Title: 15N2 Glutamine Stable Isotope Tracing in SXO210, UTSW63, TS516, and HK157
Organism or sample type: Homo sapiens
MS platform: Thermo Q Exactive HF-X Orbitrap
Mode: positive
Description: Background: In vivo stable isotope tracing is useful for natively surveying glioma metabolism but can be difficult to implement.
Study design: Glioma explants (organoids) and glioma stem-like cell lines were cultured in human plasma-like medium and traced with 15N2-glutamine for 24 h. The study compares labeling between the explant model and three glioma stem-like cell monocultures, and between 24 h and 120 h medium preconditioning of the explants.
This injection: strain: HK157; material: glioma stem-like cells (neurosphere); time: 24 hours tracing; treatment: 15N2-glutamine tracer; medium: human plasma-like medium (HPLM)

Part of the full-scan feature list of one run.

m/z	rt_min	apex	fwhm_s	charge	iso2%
144.927	13.09	6.0e5	74	-	-
122.081	13.15	9.2e6	15	-	-
89.071	13.17	2.4e6	20	-	-
162.034	13.17	4.9e5	26	-	-
122.081	13.40	8.1e6	7	-	-
122.081	13.48	7.8e6	5	-	-
118.086	13.48	2.8e6	20	-	-
89.071	13.48	2.3e6	16	1	-
175.119	13.50	2.7e7	26	1	-
171.149	13.56	4.7e5	85	-	-
122.081	13.62	7.8e6	15	1	-
429.088	13.62	5.7e5	254	-	-
122.081	13.69	8.1e6	6	1	-
118.086	13.71	2.9e6	9	-	-
122.081	13.77	8.4e6	8	-	-
171.149	13.87	4.5e5	44	-	-
162.034	13.89	6.7e5	53	-	-
122.081	14.06	7.7e6	5	-	-
374.903	14.08	3.9e5	166	1	-
118.086	14.16	2.6e6	15	-	-
122.081	14.22	8.9e6	14	-	-
89.071	14.22	2.4e6	14	-	-
222.000	14.22	4.8e5	132	-	-
186.034	14.32	4.7e6	130	-	-
89.071	14.32	2.5e6	8	-	-
128.953	14.32	5.3e5	22	-	-
131.081	14.32	4.6e5	371	-	-
122.081	14.34	9.2e6	9	1	-
118.086	14.38	2.8e6	6	-	-
462.145	14.38	1.0e6	287	-	-
88.076	14.38	5.3e5	189	-	-
204.045	14.44	2.7e6	112	-	-
144.927	14.44	5.0e5	14	-	-
89.071	14.45	2.4e6	5	1	-
128.953	14.45	4.2e5	6	-	-
445.119	14.47	1.4e6	283	1	-
162.034	14.47	7.7e5	25	-	-
122.081	14.51	7.8e6	8	-	-
89.071	14.51	2.4e6	6	1	-
81.070	15.17	7.5e5	11	-	-
239.095	15.21	3.0e6	51	-	-
81.070	15.33	1.1e6	13	-	-
122.081	15.33	8.5e5	13	-	-
149.045	15.33	6.0e5	16	1	-
222.084	15.40	1.9e6	22	1	6
119.081	15.40	6.3e5	17	-	-
328.160	15.40	5.3e5	31	-	-
221.084	15.42	1.8e7	22	1	5
371.101	15.42	9.2e6	25	1	12
355.069	15.42	3.2e6	23	1	15
311.134	15.42	1.0e6	30	1	12
149.045	15.42	1.0e6	9	-	-
209.011	15.42	4.8e5	18	-	-
145.007	15.42	4.1e5	12	-	-
295.103	15.44	9.7e6	21	1	8
369.122	15.44	3.7e6	16	1	-
225.043	15.44	2.8e6	22	1	7
385.153	15.44	2.8e6	16	-	-
207.032	15.44	1.7e6	17	-	-
81.070	15.44	1.7e6	9	1	-
137.132	15.44	1.4e6	20	1	-
296.102	15.44	1.0e6	18	-	-
387.149	15.44	4.2e5	17	1	-
402.179	15.46	5.0e6	16	1	13
281.051	15.46	1.3e6	15	-	-
219.026	15.46	9.4e5	10	1	14
139.111	15.46	4.8e5	25	-	-
149.023	15.48	4.1e5	12	1	-
122.081	15.50	2.7e6	10	-	-
204.044	15.50	7.3e5	10	-	-
386.152	15.50	6.0e5	15	-	-
74.060	15.50	5.7e5	18	-	-
163.018	15.50	5.3e5	10	-	-
371.118	15.50	4.7e5	16	1	-
203.052	15.52	3.6e6	9	-	-
223.063	15.52	1.6e6	15	1	8
446.119	15.52	1.0e6	13	-	-
248.058	15.52	9.6e5	14	-	-
447.116	15.52	6.8e5	13	-	-
